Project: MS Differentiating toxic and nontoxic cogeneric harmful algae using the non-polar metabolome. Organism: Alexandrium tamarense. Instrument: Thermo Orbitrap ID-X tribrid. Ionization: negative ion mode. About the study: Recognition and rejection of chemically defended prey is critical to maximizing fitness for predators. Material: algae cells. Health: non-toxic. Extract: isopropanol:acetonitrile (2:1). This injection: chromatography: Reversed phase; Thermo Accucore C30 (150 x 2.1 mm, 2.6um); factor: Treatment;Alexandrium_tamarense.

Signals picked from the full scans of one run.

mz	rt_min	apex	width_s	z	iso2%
619.019	4.06	8.4e4	28	-	-
1221.783	4.07	1.9e5	3	1	42
1003.583	4.07	1.5e5	4	-	-
1479.091	4.07	1.5e5	4	1	57
724.481	4.07	1.3e5	6	-	-
1666.170	4.07	1.3e5	3	1	46
1175.777	4.07	8.4e4	4	1	-
194.989	4.07	8.1e4	9	-	-
957.510	4.08	1.6e5	5	-	-
765.483	4.08	1.3e5	3	1	-
173.435	4.08	1.1e5	9	-	-
156.981	4.08	7.9e4	11	-	-
1616.111	4.09	1.5e5	3	1	54
933.539	4.09	1.3e5	8	-	-
1030.523	4.09	1.1e5	4	1	-
549.526	4.09	1.1e5	6	1	-
796.595	4.09	1.0e5	3	-	-
957.565	4.09	1.0e5	8	1	-
701.500	4.10	1.8e5	4	-	-
1015.529	4.10	1.7e5	4	-	-
882.559	4.10	1.5e5	4	1	-
847.604	4.10	1.1e5	5	-	-
1048.504	4.10	9.0e4	4	-	-
1004.586	4.10	8.2e4	5	-	-
971.529	4.10	8.0e4	2	-	-
675.465	4.10	7.6e4	2	-	-
912.582	4.11	1.7e5	6	-	-
649.483	4.11	1.5e5	4	1	-
702.503	4.11	1.3e5	3	-	-
971.503	4.12	4.4e5	4	1	19
861.502	4.12	3.8e5	4	1	-
527.412	4.12	3.4e5	4	1	-
774.500	4.12	2.6e5	5	-	-
495.454	4.12	2.4e5	4	1	-
873.537	4.12	1.4e5	3	1	-
851.533	4.12	1.2e5	7	-	-
1009.591	4.12	1.1e5	3	-	-
1041.545	4.12	8.3e4	5	-	-
748.480	4.12	7.6e4	3	-	-
935.554	4.13	2.7e5	4	1	-
721.460	4.13	2.6e5	3	1	35
750.496	4.13	1.6e5	4	-	-
947.554	4.13	1.5e5	10	-	-
719.466	4.13	1.2e5	14	1	-
929.490	4.13	7.7e4	3	-	-
767.532	4.14	2.2e5	4	1	-
845.467	4.14	2.1e5	6	1	-
159.975	4.14	1.5e5	11	-	-
1571.054	4.14	1.0e5	3	1	-
733.502	4.15	3.9e5	4	1	-
814.524	4.15	1.9e5	3	-	-
632.489	4.15	1.8e5	4	1	-
350.988	4.15	8.1e4	25	-	-
999.534	4.16	4.5e5	6	-	-
858.610	4.16	2.8e5	4	1	-
825.546	4.16	2.8e5	4	1	-
812.509	4.16	2.7e5	4	1	33
893.544	4.16	1.9e5	5	1	-
1600.078	4.16	1.8e5	3	1	60
776.532	4.16	1.8e5	4	1	-
1059.592	4.16	1.3e5	4	1	-
1001.540	4.16	1.1e5	4	-	-
1009.555	4.16	9.9e4	4	1	-
212.911	4.16	9.2e4	18	-	-
839.528	4.16	8.0e4	4	-	-
451.002	4.16	7.9e4	26	-	-
762.508	4.17	3.9e5	4	1	-
936.515	4.17	3.4e5	4	1	29
759.518	4.17	3.1e5	7	1	-
636.476	4.17	2.1e5	4	1	22
600.499	4.17	1.1e5	8	-	-
1566.064	4.17	7.5e4	2	1	-
856.511	4.18	1.4e5	4	1	-
209.004	4.18	8.2e4	17	-	-
714.492	4.19	3.0e5	6	1	-
760.483	4.19	1.8e5	6	1	-
645.450	4.19	1.2e5	11	1	-
870.610	4.20	3.2e5	4	1	16
861.560	4.20	1.8e5	7	1	-
583.414	4.20	1.2e5	3	-	-
519.027	4.20	1.0e5	13	-	-
961.611	4.20	9.5e4	4	-	-
323.013	4.21	1.5e5	9	-	-
391.001	4.21	1.4e5	12	-	-
870.592	4.21	9.4e4	4	-	-
569.022	4.21	8.4e4	31	-	-
537.426	4.21	8.2e4	3	-	-
852.584	4.21	8.1e4	6	-	-
533.043	4.21	7.5e4	8	-	-
280.983	4.21	7.4e4	32	-	-
838.569	4.22	3.7e5	6	1	20
800.545	4.22	2.7e5	4	1	40
764.568	4.22	1.8e5	4	1	-
849.585	4.22	1.6e5	4	1	-
946.549	4.22	1.6e5	3	-	-
813.490	4.22	1.5e5	4	1	-
924.552	4.22	9.1e4	3	1	-
906.556	4.22	8.7e4	5	-	-
242.987	4.22	7.7e4	19	-	-
320.998	4.22	7.6e4	13	-	-
